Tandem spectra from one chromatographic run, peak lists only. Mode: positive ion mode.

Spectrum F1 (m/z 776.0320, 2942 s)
384.7050:50;399.7141:19;400.7390:15;426.7931:47;441.7770:19;468.8791:45;483.8910:33;495.7090:10;510.9060:100;514.8270:45
515.7551:10;526.8800:25;542.9100:62;552.9230:13;578.9080:50;591.9161:25;606.0571:34;716.0910:64

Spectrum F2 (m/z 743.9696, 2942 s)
356.7461:8;384.7740:21;399.6831:12;412.7721:36;426.8411:16;427.7150:26;454.7451:40;468.7041:8;469.7540:46;483.7690:11
496.8490:46;511.7160:47;512.0521:37;525.9340:14;538.8801:93;578.7371:16;620.8130:100;701.9090:9

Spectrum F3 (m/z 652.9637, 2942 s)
356.7941:7;357.6660:8;385.7290:23;400.6780:19;401.6990:7;427.7320:36;428.1590:8;442.7340:10;468.7670:11;469.8470:45
484.9380:18;511.9990:64;526.8931:42;553.9910:100;558.8320:6;581.3381:7;585.9540:20;637.2410:8

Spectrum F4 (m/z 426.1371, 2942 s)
58.9591:9;88.0830:24;98.9280:7;101.0220:47;102.0630:12;202.1830:6;228.9750:92;271.0001:64;349.0431:18;354.7900:8
355.3951:57;355.8511:100;357.9601:14;369.8571:7;383.8090:47;384.4011:10;408.3460:6;409.2620:6

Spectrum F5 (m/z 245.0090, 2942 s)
54.9770:43;55.9940:27;73.0010:12;83.0530:40;84.0510:36;99.0610:100;111.0291:14;114.0590:13;119.0110:28;132.9760:11
135.1461:12;144.8590:19;148.9980:11;160.9550:33;162.9760:46;173.0540:9;189.0400:13;217.0470:36

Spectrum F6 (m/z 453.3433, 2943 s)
66.9320:7;73.0081:10;85.0390:10;102.1370:80;109.0740:8;133.1420:8;209.1370:7;209.8451:10;210.1590:23;226.1880:19
228.1271:11;291.1950:8;315.1020:7;336.0081:13;407.2581:10;412.4521:7;435.3390:100;435.7510:17

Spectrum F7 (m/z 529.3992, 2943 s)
85.0521:3;102.0650:100;103.0800:26;104.1101:21;184.0941:34;511.5000:2

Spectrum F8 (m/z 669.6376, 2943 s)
81.0510:15;95.0380:26;120.9911:22;147.0360:49;161.1090:44;161.9890:13;176.9820:14;190.2100:17;257.1200:16;273.0921:18
283.2381:17;369.2950:100;369.7720:17;370.1830:27;371.3130:32;376.1420:15;460.0921:16;523.6630:23

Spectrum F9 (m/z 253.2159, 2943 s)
56.9521:76;68.9361:36;81.0040:29;83.0811:21;95.0930:44;97.0430:36;99.0130:100;109.1280:20;111.0830:18;122.9691:37
141.1140:49;147.0820:16;155.0900:24;178.9830:16;197.1140:78;210.9270:29;228.9710:90;235.0780:28

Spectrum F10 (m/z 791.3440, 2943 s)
102.1080:62;104.0121:9;121.0910:8;147.1920:5;152.9310:9;184.0490:100;262.0970:10;299.3300:6;314.3271:21;315.0180:20
315.3520:33;485.0640:6;548.9490:6;614.9001:12;651.5411:12;710.3650:6;775.2971:41;775.6600:8

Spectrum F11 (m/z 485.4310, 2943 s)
59.0090:85;88.0581:28;89.1120:8;102.0400:100;103.0281:10;123.0950:17;173.0640:8;202.0661:27;284.0240:9;356.8860:7
357.9380:9;373.4211:27;373.7701:11;384.8371:13;400.8170:7;439.2331:10;443.1260:8;452.3360:9

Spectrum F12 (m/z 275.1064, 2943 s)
56.9880:12;84.9491:9;95.1280:13;104.9630:100;107.0420:10;109.1351:18;121.1310:18;123.0460:16;149.0511:13;159.0481:9
165.0091:13;174.9910:9;177.1601:10;191.0201:11;196.9521:64;219.1270:15;233.0770:16;257.1151:15

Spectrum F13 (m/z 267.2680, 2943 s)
56.9920:100;68.9670:31;81.0280:17;83.0810:15;95.1150:28;97.0960:30;99.0820:28;101.0500:15;123.1230:25;125.0660:13
133.1120:21;149.1090:15;151.1220:16;165.0110:18;189.2320:16;207.0261:13;225.2060:14;249.1140:17

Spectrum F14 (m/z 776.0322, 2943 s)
88.0571:19;102.1231:47;386.8690:19;427.8580:14;428.7050:42;443.9550:47;470.7850:56;511.9711:17;512.9271:100;515.7220:14
516.8220:28;544.6700:23;545.0461:16;549.1020:14;580.9521:33;608.1041:31;717.7730:43;718.1741:26

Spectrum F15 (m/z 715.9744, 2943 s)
356.9590:22;384.7080:85;399.7290:31;400.8260:18;426.8080:86;440.8801:11;441.8321:28;468.7980:66;483.8921:38;510.8961:100
514.8810:38;515.7341:12;542.8311:42;563.9091:21;564.9871:15;578.9431:59;591.8130:19;606.0380:54

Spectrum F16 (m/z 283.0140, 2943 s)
54.9800:10;88.0510:38;142.0500:100

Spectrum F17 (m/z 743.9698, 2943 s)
184.1181:14;286.2501:55;386.8910:12;401.7161:13;414.8611:25;429.7080:16;455.8331:11;456.7650:16;472.0320:21;485.8500:16
498.7730:35;513.2661:11;513.9120:68;527.7990:17;538.8051:14;540.9080:78;622.9030:100;703.9990:19

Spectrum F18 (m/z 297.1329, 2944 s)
54.9600:19;56.9440:20;68.9961:10;71.0030:6;72.9601:18;74.9780:5;81.0490:14;83.0401:9;85.0890:6;90.9980:15
93.0920:8;97.0841:6;225.0580:29;226.0010:17;226.9771:100;229.0490:13;281.0080:6;282.9580:13

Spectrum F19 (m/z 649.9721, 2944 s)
354.2090:14;381.7021:20;399.9730:13;423.3490:11;423.7870:36;440.0141:16;441.0730:11;441.8370:17;465.8430:39;480.9151:14
507.9321:55;510.1060:14;523.0720:15;528.4431:15;549.9800:100;550.3271:21;581.8110:24;582.2020:20

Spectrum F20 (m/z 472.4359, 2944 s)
56.9501:9;74.0200:15;88.0891:91;102.1161:100;305.0070:8;356.7490:55;368.3560:7;384.8151:19;395.3240:7;396.4470:11
399.7250:7;400.0710:7;401.6501:7;404.2710:9;425.9930:12;428.0900:7;430.5180:6;454.8121:11

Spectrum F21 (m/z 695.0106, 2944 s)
148.9600:25;167.0060:31;221.0380:68;225.0291:88;226.9480:16;238.9830:100;281.0620:7;295.0440:45;299.0980:67;313.1330:14
369.2110:38;429.7300:8;471.0330:8;471.6891:7;513.9950:9;529.0911:11;555.8970:27;556.2310:8

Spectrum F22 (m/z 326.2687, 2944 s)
44.9980:2;56.9370:14;59.0310:30;70.9960:6;83.0100:2;88.0601:12;89.0011:5;95.0480:4;117.0450:8;120.9800:6
142.0770:4;164.1700:2;165.0190:5;183.1510:7;224.0440:4;242.0400:100;284.1341:9;309.3560:2

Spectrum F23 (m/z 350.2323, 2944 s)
74.0530:29;88.1100:35;99.0070:20;102.0090:100;102.9840:12;133.0190:17;143.1120:13;146.9520:17;147.9490:12;161.0510:13
163.9971:11;166.0040:15;167.1690:12;206.1971:28;233.9310:11;252.0961:25;294.2350:55;333.0750:15

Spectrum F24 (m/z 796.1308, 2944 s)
102.0681:100;120.9670:6;183.9760:17;281.7880:7;297.9890:6;342.9761:5;370.2140:5;383.8670:6;442.1190:5;470.8490:7
501.4090:5;510.7310:14;555.6230:5;587.9550:8;617.0830:5;716.9600:5;740.6380:5;763.6490:9

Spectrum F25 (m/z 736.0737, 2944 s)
88.1090:11;102.1030:100;102.9430:9;184.0840:26;342.0050:8;397.6750:13;437.5080:8;466.8600:19;469.9901:13;485.2140:8
525.6891:9;528.1191:10;537.9610:12;550.6740:8;550.9800:34;551.4360:8;618.0370:8;681.4690:10

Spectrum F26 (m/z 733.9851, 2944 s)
73.9690:79;87.9560:42;184.0881:100;284.8570:45;381.7710:29;385.0800:36;399.9120:35;403.9400:28;441.4911:40;442.6660:30
465.9231:34;483.8800:37;496.8470:28;498.8141:31;510.8820:43;542.7781:38;618.9880:29;717.2841:54

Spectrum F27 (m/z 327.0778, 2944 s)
56.9710:8;73.0100:9;90.9911:6;99.0020:14;102.1121:8;135.0271:3;152.9250:3;153.9150:4;177.1190:3;221.0260:85
225.0110:37;227.1920:3;229.8790:4;233.0630:4;234.0410:5;238.2710:6;239.0710:100;310.3210:3

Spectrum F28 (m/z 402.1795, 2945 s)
99.0210:100;99.9790:33;149.0350:10;167.0681:15;171.0751:13;221.0901:21;222.0560:24;225.0060:55;226.0331:49;227.0450:11
228.0730:10;238.8650:20;239.2461:11;240.0760:33;295.0921:12;296.0421:42;299.9820:20;314.1830:16

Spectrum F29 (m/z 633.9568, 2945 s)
264.2141:17;355.6710:30;383.7150:55;384.2390:27;397.7870:37;398.7650:30;425.7730:100;439.8590:17;440.6880:31;441.0150:22
468.0230:48;482.0600:15;482.9010:31;508.8280:16;509.9850:89;524.9501:45;552.0170:82;583.8080:16

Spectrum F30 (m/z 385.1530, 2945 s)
73.0390:45;90.9450:31;99.1280:21;148.9490:39;166.9860:45;221.0040:36;223.1210:70;224.9841:100;226.0031:73;226.8601:93
227.1900:88;229.1810:20;239.1710:43;240.1750:21;241.1950:65;297.1660:23;301.0271:53;358.8660:40

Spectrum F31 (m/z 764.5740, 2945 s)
80.8850:2;102.1391:100;146.9151:2;166.1601:2;195.0230:6;284.2610:3;356.8351:3;430.2040:3;495.1471:2;508.5891:2
510.7831:3;624.6350:5;641.6830:3;666.3430:3;747.5690:3;759.9670:2

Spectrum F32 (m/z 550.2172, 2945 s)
167.0000:3;221.0840:4;222.1270:6;222.9281:6;225.9720:3;227.0160:4;239.0310:4;240.0310:8;241.1270:10;242.0280:5
295.1131:4;355.9240:3;356.8140:38;372.1641:5;384.7670:100;426.7640:61;468.8990:38;510.9450:21

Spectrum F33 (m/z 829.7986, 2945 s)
184.0920:26;225.2400:5;227.1400:2;299.3250:7;495.2951:2;523.0970:2;523.4650:40;523.8121:17;524.2380:2;540.0680:2
569.6011:5;570.5710:100;571.5460:4;573.4730:3;646.7551:7;737.4340:2;770.5720:3

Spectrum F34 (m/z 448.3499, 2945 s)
57.0400:11;58.0140:8;70.9821:18;71.9060:7;74.0410:7;85.0090:22;88.1250:11;91.0450:15;99.0640:19;149.0040:100
149.9491:41;166.9911:12;168.0370:8;344.1220:12;360.0580:7;360.8280:10;361.1610:7;361.9560:53

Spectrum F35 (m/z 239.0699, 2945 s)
56.9890:34;69.0390:11;71.0620:14;73.0331:35;81.0640:18;84.9201:10;89.0300:38;91.0780:65;95.0490:14;102.0990:98
105.0770:31;109.0330:19;123.1541:18;160.9450:11;163.0870:13;179.0140:12;182.9270:11;221.1650:100

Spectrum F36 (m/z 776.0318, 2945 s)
88.0780:24;102.0460:42;387.7350:30;471.6701:31;472.1880:27;486.8630:25;512.9661:43;514.0320:64;524.6541:30;546.0281:29
549.8680:36;555.9280:29;567.7480:42;581.9380:100;594.9490:26;609.0500:48;650.6931:24;718.8080:28

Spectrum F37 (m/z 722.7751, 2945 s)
71.0460:12;73.9890:59;85.0370:8;88.0530:92;89.0010:21;97.0851:6;116.8620:8;183.9571:14;257.1480:100;313.1140:6
502.6971:8;505.9690:7;511.6611:9;552.8331:7;598.4100:12;598.8420:8;639.1120:7;643.2690:7

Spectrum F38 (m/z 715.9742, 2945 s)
384.9070:27;385.7910:39;399.7230:21;426.9261:25;427.8570:66;441.7141:20;442.7930:32;468.8311:20;469.8160:54;483.9610:21
511.8620:100;515.6931:38;522.7610:30;537.7310:21;543.9100:27;564.8411:26;579.9830:40;607.0270:63

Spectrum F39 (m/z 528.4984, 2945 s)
80.9971:6;102.1071:100;103.1410:48;104.1320:34;105.0780:5;127.1200:6;183.9810:38;185.0671:4;201.8850:4;203.8341:5
355.1770:7;356.7230:6;369.3101:16;410.1611:6;478.7541:6;495.5150:10;512.2610:4;512.5980:9

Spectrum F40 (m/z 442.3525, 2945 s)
58.9190:21;60.0221:8;88.0310:100;99.0391:35;100.0430:14;102.1170:24;117.0931:9;159.0850:6;175.0410:3;229.1351:7
295.3280:5;307.3611:4;352.1750:5;353.0380:10;356.9001:8;372.7411:11;382.2561:5;399.9590:6

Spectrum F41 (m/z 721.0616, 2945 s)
88.1220:100;398.7001:8;401.6650:15;481.5800:7;499.7211:7;515.0740:7;516.0740:8;526.7811:10;540.0220:7;540.9521:10
541.7661:8;552.1691:11;554.8860:7;568.8630:9;597.3231:22;622.3651:7;633.1770:10;703.8851:7

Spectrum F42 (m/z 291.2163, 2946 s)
56.9730:62;58.9260:20;68.9810:13;83.0890:17;105.0330:25;111.1010:13;121.0621:100;122.9020:17;135.0240:10;147.0830:10
149.0771:9;161.0340:16;175.1191:9;178.9771:12;197.0370:37;198.7700:8;221.1570:9;273.0700:10

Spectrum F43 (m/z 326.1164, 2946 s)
56.9080:6;58.9011:21;84.9461:3;89.1170:2;94.9920:3;116.9771:4;121.0690:5;164.9981:3;183.0620:4;241.9581:100
284.1170:4;309.1600:3

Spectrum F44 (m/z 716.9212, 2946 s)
385.8750:74;400.7231:33;426.7240:19;427.7690:100;441.8221:19;442.7690:41;468.7540:25;469.7831:79;484.7661:43;510.8840:28
511.8600:85;515.7070:22;516.1160:21;522.8101:28;537.8340:19;543.9211:34;579.9290:59;607.0720:41

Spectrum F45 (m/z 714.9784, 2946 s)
355.7470:39;383.7570:74;397.7400:22;398.8110:34;399.7790:21;424.7900:19;425.8741:100;441.0630:36;467.8741:71;482.8580:47
509.8670:80;510.2161:34;513.8990:60;541.9241:43;562.9120:18;577.9630:72;590.9990:32;604.9730:64

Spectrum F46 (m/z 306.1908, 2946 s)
54.9230:8;56.9501:5;71.0250:4;73.0820:12;88.0731:40;99.0181:100;107.1471:4;111.0820:3;147.9370:5;159.0610:5
162.1830:5;164.0401:3;179.9141:5;226.9761:5;259.0231:4;264.1070:7;289.0680:5;306.1890:23

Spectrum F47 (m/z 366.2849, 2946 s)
56.9291:95;59.0340:53;69.0720:12;82.9630:18;99.0350:24;101.0990:90;102.1230:11;110.9390:17;115.1320:22;117.1360:11
138.1740:13;157.1060:28;195.9051:11;280.1310:12;348.2530:29;349.0310:11;349.3700:12;366.2870:100

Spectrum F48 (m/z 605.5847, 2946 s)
69.0350:10;81.0281:29;83.0391:20;84.9780:23;97.0810:9;109.0340:14;111.0861:16;120.9940:13;123.0491:8;135.0851:10
149.1210:8;264.1650:16;265.3061:24;299.2800:100;346.4180:99;374.6960:12;570.5430:96;571.0490:11

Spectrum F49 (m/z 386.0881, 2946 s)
72.9980:14;74.1000:14;91.0880:17;99.0870:20;149.0370:10;219.0791:11;221.0031:20;222.0530:27;225.0830:69;226.0240:70
227.0370:9;228.0780:14;239.0780:28;240.0251:31;245.0840:14;296.0590:12;300.0370:23;357.7980:100

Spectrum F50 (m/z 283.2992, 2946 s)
54.9230:10;88.1230:38;141.9960:100

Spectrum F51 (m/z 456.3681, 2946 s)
70.9711:5;73.9901:15;83.9890:3;88.0470:18;102.1100:100;131.1060:3;167.9780:3;184.0530:4;187.1770:5;203.8331:3
231.2551:7;231.7770:3;232.1670:12;268.9150:3;356.3120:3;357.0121:3;420.0890:3;423.3230:4

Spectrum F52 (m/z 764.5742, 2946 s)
88.0620:3;95.1080:3;102.0670:24;103.0950:4;104.1400:5;141.9371:3;147.1810:4;159.0171:3;184.0630:100;264.1901:10
285.3380:3;311.2010:3;435.5130:3;481.4160:3;594.8921:3;620.5610:2;625.4521:7;679.6430:10

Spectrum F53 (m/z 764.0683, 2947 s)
88.0610:18;102.1261:100;103.0170:11;171.0770:5;195.2160:4;298.9020:5;368.6880:6;412.9170:4;427.8481:9;428.9020:4
433.2870:6;470.6501:7;482.8111:4;529.6851:7;677.5390:6;735.0381:5;737.2690:5;747.0530:10

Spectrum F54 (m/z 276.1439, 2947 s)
86.0650:5;93.0340:24;99.0450:100;99.9990:8;105.1240:16;106.0120:11;111.1381:7;122.9770:9;135.0780:45;142.0360:10
149.0180:5;161.0820:5;175.1741:6;192.0930:6;215.9411:9;247.8570:6;258.2251:16;259.2760:10

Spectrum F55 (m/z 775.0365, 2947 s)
314.2491:61;315.3151:95;355.6920:17;383.9460:26;425.6901:38;441.9170:15;467.8200:57;482.9580:21;494.8340:19;509.9301:100
513.7531:40;541.8340:53;551.9040:19;577.9551:55;591.0801:14;605.0090:55;610.0270:14;714.9631:48

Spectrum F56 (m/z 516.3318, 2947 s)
59.9191:3;83.1000:2;88.0800:37;89.0951:17;90.0290:4;97.0440:3;102.1200:100;102.9071:3;119.1300:22;127.1131:3
234.1531:3;327.2350:4;354.8330:4;355.3010:13;415.0760:3;415.4181:2;493.0800:7;498.6721:3

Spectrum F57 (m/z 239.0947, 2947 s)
57.0340:28;74.0680:25;83.0200:13;89.0101:23;90.9530:42;95.0760:12;95.9910:20;96.9950:26;102.0620:39;103.0750:35
123.0081:15;133.1071:20;138.9561:17;153.8971:12;158.0080:16;170.0340:13;212.2640:15;222.0480:100

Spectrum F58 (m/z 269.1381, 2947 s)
54.9371:33;55.9100:14;57.0070:12;71.0950:9;81.0381:9;84.0790:4;88.1100:9;97.0251:6;99.0520:100;100.0741:58
112.0590:4;119.0490:6;142.0141:5;154.0811:3;158.0231:15;168.2060:5;214.0640:4;227.8981:4

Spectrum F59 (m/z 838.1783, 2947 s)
102.1200:100;177.1021:13;184.1050:46;202.9370:12;357.2990:12;357.9160:9;400.8310:12;434.9960:25;443.0520:14;468.8910:17
484.0721:11;511.0110:23;552.9351:34;585.1590:29;655.8010:10;735.3781:11;802.5030:10;806.5270:12

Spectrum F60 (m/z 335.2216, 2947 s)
57.0110:4;81.0461:3;82.9700:3;85.1020:9;88.1010:19;88.9680:4;102.0641:9;120.9860:16;143.1160:3;148.9780:40
193.1530:3;199.1091:3;207.1581:3;240.9711:6;275.1730:3;289.2710:3;317.2900:3;335.2231:100

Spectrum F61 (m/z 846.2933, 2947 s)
149.0041:51;153.1510:18;167.1111:22;184.1240:24;221.2090:23;222.1330:17;224.9980:100;239.1290:67;295.0910:48;299.0770:72
312.9491:20;369.2211:33;478.8710:25;549.5430:47;556.8901:17;573.6940:24;663.7520:24;828.2521:17

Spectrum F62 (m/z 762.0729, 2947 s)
75.0931:11;88.1121:44;167.0391:12;183.9930:100;185.0240:16;226.8360:11;282.7960:11;284.0131:9;299.1470:9;299.8770:24
346.9020:12;356.2501:11;361.0460:26;430.8440:13;507.0531:15;511.9991:12;537.0681:9;556.9070:10

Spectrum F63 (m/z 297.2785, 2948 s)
54.9211:33;56.9260:23;69.0370:14;71.0220:10;72.9920:27;81.0360:18;85.0470:8;91.0080:24;93.0080:11;94.9940:10
97.0950:15;121.0900:8;225.0420:42;226.0260:20;227.0231:100;228.9231:9;281.2590:12;282.8890:13

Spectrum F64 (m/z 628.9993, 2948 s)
355.7010:12;356.8430:100;371.3930:12;371.7580:39;380.8230:16;398.9670:37;413.8100:23;414.2350:11;424.7401:16;441.0540:23
455.8470:9;456.3100:8;464.7240:12;482.7730:15;506.8720:14;522.1540:9;524.9460:8;571.9451:9

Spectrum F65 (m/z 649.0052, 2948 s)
265.0920:26;356.7631:100;371.8690:22;380.7870:20;398.9510:32;413.7470:22;425.0280:20;440.7690:44;441.1320:18;455.7600:32
456.1840:47;464.7210:25;479.8191:26;481.9610:19;506.7850:57;521.8700:46;525.2320:20;549.0730:23

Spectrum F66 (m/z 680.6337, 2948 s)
337.2620:14;389.1160:14;402.9430:14;430.7641:17;447.7171:17;487.0911:16;487.7981:18;495.2270:100;514.9681:24;528.1721:13
551.3110:96;554.0020:19;556.8110:27;557.2140:23;607.3160:87;662.3270:33;662.6981:37;663.3160:34

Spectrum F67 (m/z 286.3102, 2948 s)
55.0001:21;56.9050:100;71.0610:43;83.0990:26;84.0460:14;85.0660:29;88.1001:25;99.0541:23;125.1040:21;142.1631:17
144.0261:50;153.0771:41;202.0830:14;243.8110:28;244.1831:21;251.0690:17;269.8271:22;270.2740:20

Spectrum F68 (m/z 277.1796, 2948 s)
56.9051:91;81.0100:28;90.9760:17;94.9281:11;147.0000:11;149.9051:15;150.9770:13;158.0160:11;163.0500:10;165.9630:43
184.1770:24;193.9760:12;203.1390:13;218.2190:11;220.1660:23;222.0821:39;232.0390:13;236.1140:100

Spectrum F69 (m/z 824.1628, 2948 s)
131.0740:16;166.1950:17;184.0500:47;297.0920:19;335.0471:16;440.6780:26;443.4590:26;472.0090:17;510.8830:28;525.9011:28
552.2920:22;553.1170:100;564.8720:17;584.7700:43;585.1960:26;685.9250:17;736.0940:17;765.6710:18

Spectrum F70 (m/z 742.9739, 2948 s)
184.1831:36;411.7940:79;453.9980:46;468.8230:65;482.9361:19;495.8230:100;510.0450:27;510.5620:33;510.8651:47;524.9150:31
536.9081:19;537.8140:80;538.1191:80;554.1380:19;577.7930:39;578.1730:23;619.8461:89;701.1531:22

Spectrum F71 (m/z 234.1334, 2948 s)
54.9350:15;56.9400:12;59.0000:8;70.9451:16;82.9690:12;89.0750:12;93.0010:7;98.9550:9;101.0001:12;111.0360:46
120.0630:6;129.0450:14;155.0330:72;173.1740:100;177.8661:12;199.0090:14;206.1340:10;217.1741:86

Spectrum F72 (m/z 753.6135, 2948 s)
86.1091:2;184.0960:100;185.0760:26;186.0451:11;570.6130:6;614.5051:2

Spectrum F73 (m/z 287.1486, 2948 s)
54.9530:27;56.9140:22;69.0010:55;81.0560:29;95.1100:25;97.1011:17;98.9680:100;107.0561:19;109.1060:18;119.1050:15
120.9590:17;135.0691:24;161.0200:30;175.0890:22;217.0100:15;227.1250:16;269.2790:46;271.1841:15

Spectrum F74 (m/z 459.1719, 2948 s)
72.9970:33;91.0761:34;148.9450:91;149.9820:40;166.8831:75;221.0340:98;222.1340:58;225.0210:92;225.9040:50;226.2781:26
228.1471:29;238.9551:54;239.9630:100;296.0830:35;298.9531:64;300.1461:72;314.0741:21;383.1790:69

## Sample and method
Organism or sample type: Homo sapiens
Instrument: Orbitrap Eclipse
Preparation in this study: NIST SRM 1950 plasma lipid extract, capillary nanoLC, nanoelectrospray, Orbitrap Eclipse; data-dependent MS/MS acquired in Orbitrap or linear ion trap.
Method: MS/MS in quadrupole linear ion trap
Material: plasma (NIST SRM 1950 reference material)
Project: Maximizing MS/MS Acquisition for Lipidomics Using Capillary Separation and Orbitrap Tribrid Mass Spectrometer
